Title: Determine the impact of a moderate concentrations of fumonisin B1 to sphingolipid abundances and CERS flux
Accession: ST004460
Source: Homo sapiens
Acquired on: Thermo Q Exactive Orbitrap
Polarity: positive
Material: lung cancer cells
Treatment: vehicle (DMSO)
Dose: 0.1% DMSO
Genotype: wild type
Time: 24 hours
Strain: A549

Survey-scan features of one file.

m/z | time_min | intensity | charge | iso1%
323.222 | 6.04 | 1.7e5 | 1 | 19
372.242 | 6.06 | 1.6e5 | - | -
292.285 | 6.07 | 1.6e5 | - | -
269.248 | 6.08 | 1.0e6 | 1 | 18
352.306 | 6.09 | 1.7e6 | 1 | 18
335.279 | 6.09 | 8.1e5 | 1 | 18
357.262 | 6.09 | 3.7e5 | 1 | 16
460.294 | 6.09 | 3.6e5 | 1 | 20
416.268 | 6.09 | 3.4e5 | 1 | 15
504.321 | 6.09 | 2.4e5 | 1 | 22
336.311 | 6.09 | 2.3e5 | 1 | 19
288.253 | 6.10 | 5.3e5 | 1 | 16
327.175 | 6.11 | 2.3e5 | 1 | 28
407.197 | 6.12 | 2.6e5 | - | -
321.240 | 6.12 | 1.9e5 | - | -
283.263 | 6.13 | 2.2e5 | 1 | 19
337.274 | 6.15 | 2.2e5 | 1 | 24
345.185 | 6.15 | 2.2e5 | 1 | 22
586.453 | 6.15 | 1.7e5 | 1 | 34
299.258 | 6.15 | 4.2e5 | 1 | 24
308.280 | 6.16 | 7.7e5 | 1 | 19
291.253 | 6.16 | 6.8e5 | 1 | 17
357.147 | 6.18 | 5.5e5 | 1 | 19
335.165 | 6.19 | 1.6e6 | 1 | 18
271.227 | 6.19 | 1.9e5 | - | -
249.185 | 6.21 | 3.5e5 | 1 | 16
542.427 | 6.21 | 2.3e5 | 1 | 27
442.353 | 6.21 | 1.7e5 | 1 | 23
247.227 | 6.23 | 2.8e5 | 1 | 15
244.227 | 6.25 | 2.1e5 | 1 | 17
230.248 | 6.26 | 1.0e6 | 1 | 15
325.159 | 6.26 | 3.4e5 | 1 | 27
498.401 | 6.26 | 2.4e5 | 1 | 28
236.113 | 6.26 | 1.9e5 | - | -
546.309 | 6.29 | 5.2e5 | 1 | 26
586.302 | 6.29 | 2.5e5 | 1 | 26
305.211 | 6.29 | 1.6e5 | 1 | 18
564.320 | 6.29 | 6.7e5 | 1 | 26
289.154 | 6.29 | 4.4e5 | - | -
421.233 | 6.29 | 2.8e5 | 1 | 22
313.144 | 6.29 | 2.3e5 | 1 | 19
251.143 | 6.29 | 2.1e5 | 1 | 19
298.347 | 6.29 | 1.9e5 | 1 | 20
378.249 | 6.29 | 1.5e5 | - | -
454.374 | 6.30 | 3.1e5 | - | -
511.281 | 6.30 | 3.0e5 | 1 | 20
361.222 | 6.30 | 3.0e5 | 1 | 20
390.170 | 6.31 | 6.4e5 | 1 | 27
407.197 | 6.31 | 3.8e5 | 1 | 23
532.385 | 6.31 | 1.8e5 | 1 | 27
412.152 | 6.31 | 1.5e5 | 1 | 27
301.141 | 6.33 | 4.3e5 | 1 | 16
343.133 | 6.34 | 2.4e5 | 1 | 25
374.290 | 6.35 | 2.8e5 | 1 | 21
273.185 | 6.35 | 2.3e5 | 1 | 17
397.238 | 6.35 | 1.9e5 | 1 | 31
410.348 | 6.35 | 2.4e5 | 1 | 22
339.290 | 6.37 | 9.4e5 | 1 | 21
488.359 | 6.37 | 2.0e5 | 1 | 25
356.316 | 6.39 | 3.1e5 | 1 | 25
476.304 | 6.40 | 1.3e6 | 1 | 21
304.290 | 6.40 | 1.6e5 | 1 | 18
458.293 | 6.41 | 5.2e5 | 1 | 19
498.286 | 6.41 | 3.8e5 | 1 | 24
335.279 | 6.41 | 2.3e5 | 1 | 18
313.159 | 6.42 | 5.7e5 | 1 | 23
366.322 | 6.42 | 1.9e5 | 1 | 15
295.148 | 6.42 | 4.8e5 | 1 | 27
331.169 | 6.43 | 1.8e6 | 1 | 24
353.151 | 6.43 | 8.1e5 | 1 | 24
393.309 | 6.44 | 5.3e5 | 1 | 21
299.201 | 6.45 | 3.4e5 | 1 | 17
444.332 | 6.45 | 2.6e5 | 1 | 24
341.269 | 6.45 | 2.5e5 | 1 | 21
630.479 | 6.45 | 1.7e5 | 1 | 34
268.264 | 6.46 | 2.1e5 | 1 | 19
281.248 | 6.46 | 1.7e5 | 1 | 18
297.083 | 6.47 | 2.0e6 | 1 | 5
223.064 | 6.47 | 1.1e6 | 1 | 5
371.102 | 6.47 | 7.6e5 | - | -
406.139 | 6.47 | 5.9e5 | 1 | 20
411.094 | 6.47 | 5.8e5 | 1 | 16
298.082 | 6.47 | 3.6e5 | - | -
299.062 | 6.47 | 2.4e5 | - | -
372.100 | 6.47 | 1.6e5 | - | -
308.280 | 6.49 | 5.4e5 | 1 | 14
291.253 | 6.49 | 5.1e5 | 1 | 16
261.185 | 6.49 | 3.9e5 | 1 | 20
349.181 | 6.50 | 1.6e6 | 1 | 18
586.453 | 6.50 | 2.8e5 | 1 | 34
345.185 | 6.52 | 1.6e6 | 1 | 27
371.163 | 6.52 | 5.3e5 | 1 | 18
400.306 | 6.52 | 3.0e5 | 1 | 21
315.196 | 6.52 | 2.8e5 | 1 | 19
367.167 | 6.52 | 1.6e5 | 1 | 24
341.305 | 6.53 | 6.6e5 | 1 | 22
323.295 | 6.53 | 4.5e5 | 1 | 21
401.269 | 6.53 | 2.7e5 | 1 | 28
363.287 | 6.54 | 4.5e5 | 1 | 19
468.309 | 6.54 | 3.4e5 | 1 | 27
